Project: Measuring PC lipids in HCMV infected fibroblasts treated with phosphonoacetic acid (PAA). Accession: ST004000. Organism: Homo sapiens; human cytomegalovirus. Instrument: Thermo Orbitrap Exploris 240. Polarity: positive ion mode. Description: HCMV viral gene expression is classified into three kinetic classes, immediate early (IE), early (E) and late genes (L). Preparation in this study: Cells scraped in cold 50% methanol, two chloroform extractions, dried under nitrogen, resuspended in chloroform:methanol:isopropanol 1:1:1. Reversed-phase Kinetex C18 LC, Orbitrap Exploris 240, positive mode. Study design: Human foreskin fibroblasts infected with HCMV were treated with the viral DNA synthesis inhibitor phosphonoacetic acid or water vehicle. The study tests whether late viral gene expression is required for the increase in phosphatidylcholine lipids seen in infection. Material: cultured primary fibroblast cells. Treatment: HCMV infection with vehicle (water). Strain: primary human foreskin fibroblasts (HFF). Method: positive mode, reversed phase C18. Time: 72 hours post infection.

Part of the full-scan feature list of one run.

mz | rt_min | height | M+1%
468.3889 | 19.26 | 8.5e4 | -
547.4183 | 19.26 | 8.0e4 | -
738.5494 | 19.26 | 7.9e4 | -
438.3787 | 19.26 | 7.7e4 | -
458.4203 | 19.29 | 1.4e5 | -
447.3466 | 19.31 | 8.4e4 | -
561.4339 | 19.31 | 6.4e4 | -
501.4082 | 19.31 | 6.3e4 | -
201.2043 | 19.34 | 1.8e5 | -
712.4864 | 19.34 | 8.8e4 | -
559.4935 | 19.36 | 9.6e4 | -
626.2821 | 19.36 | 6.7e4 | -
298.2113 | 19.37 | 7.1e4 | -
562.2813 | 19.37 | 6.5e4 | -
540.4469 | 19.37 | 6.4e4 | -
408.7876 | 19.39 | 9.5e4 | -
556.4417 | 19.40 | 6.4e4 | -
252.2071 | 19.42 | 7.9e4 | -
210.1852 | 19.42 | 6.1e4 | -
224.2009 | 19.42 | 6.0e4 | -
300.0722 | 19.45 | 8.6e4 | -
207.1856 | 19.45 | 8.5e4 | -
610.6243 | 19.47 | 1.1e5 | -
820.5210 | 19.47 | 9.9e4 | -
596.6089 | 19.47 | 7.8e4 | -
600.4673 | 19.47 | 6.7e4 | -
236.1725 | 19.47 | 6.1e4 | -
448.3418 | 19.49 | 9.1e4 | -
422.3265 | 19.49 | 8.5e4 | -
593.5977 | 19.49 | 8.3e4 | -
625.2363 | 19.49 | 6.0e4 | -
496.4200 | 19.52 | 8.3e4 | -
564.4260 | 19.53 | 6.5e4 | -
545.4390 | 19.55 | 1.0e5 | -
217.1071 | 19.55 | 7.1e4 | -
550.2593 | 19.55 | 6.3e4 | -
699.2558 | 19.58 | 7.4e4 | -
871.6475 | 19.60 | 1.7e5 | -
306.2904 | 19.60 | 9.0e4 | -
419.3157 | 19.60 | 8.9e4 | -
266.2227 | 19.60 | 8.6e4 | -
446.8877 | 19.61 | 9.5e4 | -
589.7600 | 19.61 | 8.8e4 | -
447.3466 | 19.63 | 8.7e4 | -
779.5564 | 19.63 | 8.3e4 | -
614.4832 | 19.66 | 8.2e4 | -
578.4413 | 19.66 | 7.3e4 | -
476.3734 | 19.68 | 8.1e4 | -
251.1640 | 19.68 | 6.9e4 | -
468.3889 | 19.69 | 6.0e4 | -
520.4359 | 19.71 | 8.6e4 | -
510.0521 | 19.73 | 9.6e4 | -
262.0504 | 19.73 | 6.2e4 | -
352.8977 | 19.74 | 7.6e4 | -
467.3826 | 19.76 | 8.6e4 | -
907.2599 | 19.77 | 6.9e4 | 75
438.3786 | 19.77 | 6.5e4 | -
234.1853 | 19.79 | 7.6e4 | -
240.2322 | 19.79 | 5.9e4 | -
512.4153 | 19.81 | 8.1e4 | -
835.2395 | 19.81 | 7.0e4 | -
208.2059 | 19.82 | 8.1e4 | -
687.2018 | 19.82 | 6.5e4 | -
482.8918 | 19.84 | 6.9e4 | -
640.6618 | 19.84 | 6.5e4 | -
311.2345 | 19.85 | 1.1e5 | -
496.4199 | 19.85 | 9.6e4 | -
610.6244 | 19.85 | 7.0e4 | -
352.8975 | 19.87 | 8.2e4 | -
700.2533 | 19.87 | 6.6e4 | -
289.2097 | 19.89 | 2.2e5 | -
213.2042 | 19.89 | 8.6e4 | -
221.1172 | 19.89 | 7.9e4 | -
685.4357 | 19.89 | 7.2e4 | -
215.2198 | 19.89 | 6.7e4 | -
724.5341 | 19.90 | 1.0e5 | -
485.4675 | 19.90 | 8.8e4 | -
589.7595 | 19.90 | 6.8e4 | -
599.4785 | 19.90 | 6.4e4 | -
862.6467 | 19.92 | 8.9e4 | -
240.2323 | 19.92 | 7.4e4 | -
680.7026 | 19.92 | 7.3e4 | -
518.3838 | 19.93 | 1.6e5 | -
574.4466 | 19.93 | 1.0e5 | -
624.2359 | 19.93 | 1.0e5 | -
507.4232 | 19.93 | 6.9e4 | -
815.5839 | 19.95 | 7.0e4 | -
410.7879 | 19.95 | 6.8e4 | -
306.2904 | 19.97 | 8.1e4 | -
207.1856 | 19.97 | 8.0e4 | -
209.0808 | 19.97 | 6.5e4 | -
300.0723 | 19.98 | 8.9e4 | -
277.1797 | 19.98 | 8.8e4 | -
304.2288 | 19.98 | 6.9e4 | -
778.5537 | 20.00 | 1.2e5 | -
753.5686 | 20.00 | 9.8e4 | -
584.4735 | 20.00 | 7.5e4 | -
422.8393 | 20.00 | 7.3e4 | -
544.1376 | 20.00 | 6.8e4 | -
582.8625 | 20.00 | 6.4e4 | -
